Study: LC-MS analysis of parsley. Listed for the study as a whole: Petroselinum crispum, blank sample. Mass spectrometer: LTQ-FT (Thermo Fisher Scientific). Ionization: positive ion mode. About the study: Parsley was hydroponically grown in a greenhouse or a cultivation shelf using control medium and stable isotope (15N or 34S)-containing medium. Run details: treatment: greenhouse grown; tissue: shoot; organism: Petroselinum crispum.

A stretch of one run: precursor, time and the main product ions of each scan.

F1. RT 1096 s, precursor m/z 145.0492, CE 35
84.898,1.6%
98.983,24.5%
126.875,100.0%

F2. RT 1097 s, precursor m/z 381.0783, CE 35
144.908,2.6%
170.131,2.5%
179.132,2.3%
189.121,5.1%
200.975,50.2%
218.980,46.7%
250.964,15.1%
251.997,5.2%
257.315,5.9%
258.802,2.8%
263.272,4.7%
265.143,2.2%
291.021,7.8%
293.219,6.6%
295.090,4.3%
305.668,3.2%
317.325,6.5%
319.088,30.0%
321.079,9.3%
322.076,2.2%
336.164,2.3%
337.353,4.8%
339.242,11.9%
345.100,13.3%
352.160,3.0%
361.253,2.7%
362.404,9.5%
363.096,100.0%

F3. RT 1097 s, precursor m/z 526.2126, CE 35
164.845,3.1%
166.140,5.0%
182.137,28.6%
182.802,2.7%
226.140,1.9%
230.928,2.4%
234.142,1.8%
242.861,3.6%
291.935,2.5%
300.135,4.3%
303.986,5.2%
334.058,3.3%
336.802,1.8%
350.006,20.9%
350.981,1.8%
353.213,1.8%
363.843,14.4%
387.923,2.7%
391.831,7.0%
397.063,100.0%
453.913,2.2%
463.448,3.5%
467.242,4.5%
489.948,2.5%
506.218,2.3%
507.809,9.7%
508.420,17.8%

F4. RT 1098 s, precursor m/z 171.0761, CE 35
61.980,6.8%
82.983,5.3%
89.097,63.2%
99.078,26.2%
124.923,27.7%
125.990,12.6%
126.968,28.2%
129.911,22.6%
135.143,7.9%
138.884,100.0%
142.923,18.7%
153.060,72.4%
154.142,26.6%
156.041,14.4%

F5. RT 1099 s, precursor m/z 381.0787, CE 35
121.080,2.5%
130.063,10.0%
130.919,5.3%
190.243,7.0%
200.888,49.1%
215.982,2.3%
217.798,4.2%
218.989,21.9%
232.807,7.1%
233.824,2.2%
242.949,2.1%
251.154,19.2%
251.955,2.4%
264.166,2.8%
264.965,3.8%
272.985,3.3%
275.219,2.6%
290.931,19.7%
317.800,3.7%
319.056,33.0%
320.840,10.1%
325.200,3.8%
335.100,7.4%
337.036,18.7%
339.174,3.1%
344.913,10.2%
362.982,100.0%
371.327,7.1%

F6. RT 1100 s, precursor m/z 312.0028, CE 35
128.994,3.2%
129.976,7.2%
147.057,4.2%
164.046,1.1%
165.037,5.4%
182.948,77.1%
194.955,1.7%
219.977,1.4%
221.046,1.0%
230.066,1.6%
235.165,1.0%
253.035,2.1%
264.252,1.0%
266.061,3.6%
267.195,2.4%
268.201,2.9%
269.111,2.1%
270.959,100.0%
275.013,1.8%
276.885,1.4%
283.214,3.9%
284.068,2.1%
290.997,2.2%
293.226,13.3%
294.175,20.2%
295.085,6.3%
302.920,1.3%

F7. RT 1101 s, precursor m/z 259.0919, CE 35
84.001,1.5%
129.926,100.0%
212.998,1.1%
217.779,1.4%
241.087,1.8%

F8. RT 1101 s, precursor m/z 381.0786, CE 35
169.098,3.0%
183.185,4.4%
200.992,35.1%
219.031,30.9%
233.064,4.7%
236.292,5.4%
247.073,5.5%
249.022,7.2%
251.010,11.0%
260.988,4.7%
264.195,2.8%
265.316,5.5%
275.173,20.4%
278.270,2.8%
285.226,4.0%
291.105,17.2%
300.900,4.4%
301.946,2.8%
305.024,3.8%
316.948,3.4%
319.027,35.0%
321.130,5.6%
323.269,3.6%
335.115,32.4%
336.960,30.4%
344.944,3.0%
363.032,100.0%
364.015,5.0%

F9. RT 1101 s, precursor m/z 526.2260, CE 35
165.122,7.1%
181.999,66.3%
183.057,29.0%
202.131,3.7%
261.949,7.0%
290.353,5.5%
292.039,21.4%
303.965,8.7%
306.190,28.8%
306.861,8.1%
336.120,6.1%
350.007,31.7%
353.158,2.8%
363.966,35.0%
365.688,2.8%
396.956,100.0%
406.157,7.4%
418.204,16.3%
421.711,27.1%
428.068,13.7%
437.285,7.5%
465.821,7.1%
467.410,4.3%
479.779,15.2%
484.847,9.3%
505.899,6.2%
507.460,14.5%
508.066,17.6%

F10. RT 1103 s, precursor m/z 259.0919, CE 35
83.950,1.7%
129.936,100.0%
218.001,2.7%
240.898,2.7%

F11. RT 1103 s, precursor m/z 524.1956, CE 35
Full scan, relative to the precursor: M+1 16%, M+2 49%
165.023,13.7%
182.002,100.0%
332.057,1.1%
344.140,2.3%
361.945,3.6%
394.893,4.9%
419.348,1.4%
420.252,1.3%
437.196,1.7%
487.967,1.0%
494.662,1.5%
506.000,2.5%

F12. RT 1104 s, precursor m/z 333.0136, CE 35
130.072,4.1%
130.924,4.6%
158.933,4.6%
170.168,4.6%
177.225,3.9%
178.858,5.6%
184.225,5.0%
204.185,6.9%
216.139,5.4%
235.003,4.4%
243.048,18.0%
247.031,9.2%
249.149,5.5%
253.077,5.0%
261.118,9.4%
269.119,8.0%
271.026,9.2%
273.041,13.3%
274.074,20.6%
286.860,62.7%
289.166,5.2%
290.325,10.3%
292.009,100.0%
302.978,15.1%
304.748,20.9%
314.250,25.7%
315.099,45.0%
316.075,8.2%
